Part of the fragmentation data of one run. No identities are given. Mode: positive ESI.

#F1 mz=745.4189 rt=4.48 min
120.081, 52; 129.100, 45; 135.072, 49; 136.076, 65; 147.120, 48; 155.070, 81; 159.062, 43; 178.085, 42; 195.068, 42; 199.178, 76; 213.154, 42; 222.117, 56; 227.176, 57; 247.102, 47; 277.152, 69; 311.177, 52; 330.098, 45; 341.164, 45; 342.143, 69; 393.143, 60; 397.177, 70; 398.180, 47; 430.230, 43; 432.164, 48; 437.201, 56; 455.141, 48; 487.673, 47; 539.220, 45; 557.158, 44; 574.219, 61; 670.269, 43; 727.270, 44; 742.334, 52; 743.278, 60; 743.381, 64; 745.418, 1000

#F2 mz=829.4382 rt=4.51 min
120.102, 37; 121.076, 38; 141.055, 77; 149.065, 61; 155.067, 39; 163.076, 53; 166.088, 81; 173.076, 38; 176.143, 38; 181.042, 37; 182.077, 73; 203.067, 53; 216.094, 52; 228.104, 37; 257.050, 38; 261.111, 53; 285.159, 37; 295.132, 40; 299.138, 37; 301.172, 38; 305.184, 54; 307.108, 68; 361.178, 38; 379.073, 37; 383.109, 42; 452.185, 39; 466.227, 43; 483.262, 39; 492.157, 46; 506.163, 40; 644.000, 39; 661.345, 39; 678.223, 53; 827.265, 44; 827.313, 51; 829.437, 1000

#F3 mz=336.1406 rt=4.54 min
88.099, 34; 108.078, 38; 121.063, 36; 122.094, 37; 123.061, 36; 124.074, 68; 126.088, 96; 130.064, 37; 136.075, 607; 137.058, 49; 139.040, 42; 148.072, 42; 150.055, 36; 160.069, 34; 164.070, 1000; 164.097, 100; 165.071, 36; 171.114, 35; 180.100, 97; 182.081, 193; 190.040, 35; 194.076, 35; 196.100, 44; 199.097, 36; 204.093, 40; 210.017, 38; 210.113, 53; 223.141, 49; 236.163, 35; 261.100, 39; 261.126, 48; 276.177, 35; 288.133, 36; 291.113, 39; 317.142, 34; 336.143, 39

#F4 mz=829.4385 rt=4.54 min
95.050, 66; 111.044, 65; 138.094, 65; 139.039, 82; 143.974, 69; 147.110, 63; 155.070, 95; 173.078, 90; 175.042, 65; 199.102, 71; 217.908, 65; 274.116, 68; 281.111, 69; 287.157, 74; 294.132, 88; 305.176, 78; 333.199, 72; 344.171, 69; 378.154, 64; 392.157, 74; 410.135, 73; 418.197, 67; 453.230, 81; 463.163, 71; 475.394, 69; 512.213, 79; 530.210, 65; 565.238, 73; 584.874, 64; 590.850, 65; 630.306, 73; 686.208, 81; 718.197, 69; 827.218, 66; 827.345, 88; 829.436, 1000

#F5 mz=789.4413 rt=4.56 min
99.047, 71; 129.102, 79; 155.071, 178; 165.109, 59; 171.108, 82; 173.085, 83; 180.103, 119; 181.103, 71; 197.101, 77; 197.126, 100; 212.144, 60; 217.056, 69; 269.104, 74; 275.098, 62; 275.132, 78; 279.124, 61; 301.150, 69; 311.123, 70; 314.142, 64; 316.155, 60; 317.073, 69; 318.108, 60; 345.149, 73; 359.043, 64; 381.172, 74; 395.174, 64; 397.222, 68; 404.181, 69; 418.177, 60; 466.246, 59; 483.354, 59; 618.297, 60; 739.191, 66; 752.245, 63; 773.260, 59; 789.444, 1000

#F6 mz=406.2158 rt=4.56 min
120.077, 461; 137.059, 451; 152.071, 371; 157.082, 246; 159.089, 268; 161.101, 271; 166.090, 298; 170.063, 418; 176.075, 246; 177.089, 283; 180.102, 544; 181.065, 243; 181.107, 293; 182.086, 326; 189.063, 308; 191.071, 266; 196.060, 258; 202.087, 276; 206.123, 256; 220.141, 318; 221.045, 296; 226.114, 261; 252.109, 266; 260.147, 293; 264.203, 268; 268.130, 258; 274.116, 313; 275.197, 263; 278.098, 263; 287.117, 266; 291.188, 303; 292.201, 283; 302.021, 396; 317.126, 261; 346.132, 243; 406.221, 1000

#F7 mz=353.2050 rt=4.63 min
77.906, 32; 103.051, 42; 110.066, 44; 120.078, 37; 122.064, 49; 126.093, 73; 136.073, 188; 137.081, 61; 139.034, 33; 140.104, 35; 159.117, 32; 164.070, 42; 170.113, 39; 180.101, 38; 181.097, 36; 192.102, 52; 196.095, 1000; 197.097, 153; 199.151, 46; 205.128, 36; 212.108, 43; 218.081, 38; 231.105, 46; 232.068, 35; 232.135, 34; 235.094, 37; 250.115, 38; 254.112, 41; 255.145, 36; 256.100, 39; 261.161, 46; 269.142, 34; 269.195, 47; 271.231, 33; 287.064, 45; 351.228, 34

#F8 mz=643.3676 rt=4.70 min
138.090, 99; 166.086, 264; 167.090, 38; 168.099, 67; 180.101, 550; 181.104, 75; 182.082, 37; 183.148, 31; 185.129, 44; 229.152, 37; 245.164, 168; 246.173, 32; 293.185, 33; 305.185, 1000; 306.189, 223; 307.194, 43; 361.168, 38

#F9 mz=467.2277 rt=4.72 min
120.082, 163; 130.066, 209; 132.083, 214; 137.056, 284; 149.099, 153; 150.054, 1000; 152.068, 190; 156.075, 171; 157.073, 149; 159.089, 288; 162.057, 147; 166.083, 144; 179.034, 245; 180.098, 287; 185.071, 275; 193.049, 163; 194.116, 149; 201.108, 193; 204.103, 161; 213.044, 147; 239.088, 152; 249.098, 152; 263.112, 264; 278.101, 197; 281.128, 256; 282.128, 272; 291.126, 143; 301.156, 425; 318.180, 244; 323.189, 145; 335.101, 143; 336.131, 244; 341.139, 178; 344.150, 155; 348.095, 207; 465.184, 155

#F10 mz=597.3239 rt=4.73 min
114.103, 110; 128.065, 104; 137.064, 120; 138.092, 100; 166.082, 307; 168.100, 102; 178.085, 156; 180.101, 859; 181.103, 219; 182.080, 145; 234.114, 119; 240.145, 105; 258.122, 134; 263.140, 99; 267.090, 100; 285.149, 160; 292.095, 1000; 292.136, 148; 293.100, 183; 299.182, 112; 305.185, 499; 306.189, 125; 308.174, 107; 325.098, 108; 333.117, 99; 345.176, 421; 346.178, 188; 353.097, 103; 357.193, 99; 368.059, 104; 438.239, 103; 470.262, 548; 471.255, 183; 472.245, 495; 595.320, 133; 597.326, 613

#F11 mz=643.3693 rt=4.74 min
138.091, 91; 166.086, 319; 167.087, 45; 168.102, 94; 180.101, 530; 181.105, 118; 245.163, 156; 246.163, 51; 305.185, 1000; 306.186, 204; 361.177, 42

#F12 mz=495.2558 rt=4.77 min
120.080, 208; 131.087, 181; 137.058, 192; 138.057, 174; 143.083, 193; 145.098, 214; 168.102, 186; 171.112, 216; 180.099, 535; 183.115, 188; 188.071, 172; 189.087, 199; 191.104, 306; 220.101, 155; 229.155, 167; 243.094, 155; 243.140, 157; 263.134, 167; 271.165, 170; 283.168, 161; 303.185, 176; 307.212, 162; 332.113, 221; 335.169, 161; 339.197, 163; 341.176, 197; 353.206, 243; 381.207, 165; 389.243, 177; 399.216, 1000; 417.225, 226; 423.209, 171; 441.219, 251; 459.230, 245; 492.250, 169; 492.757, 306

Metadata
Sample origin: Homo sapiens
Instrument: maXis
Study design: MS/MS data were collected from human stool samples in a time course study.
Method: maXis instrument, MS/MS
Material: stool
Dataset: Human Stool Study from Human Stool
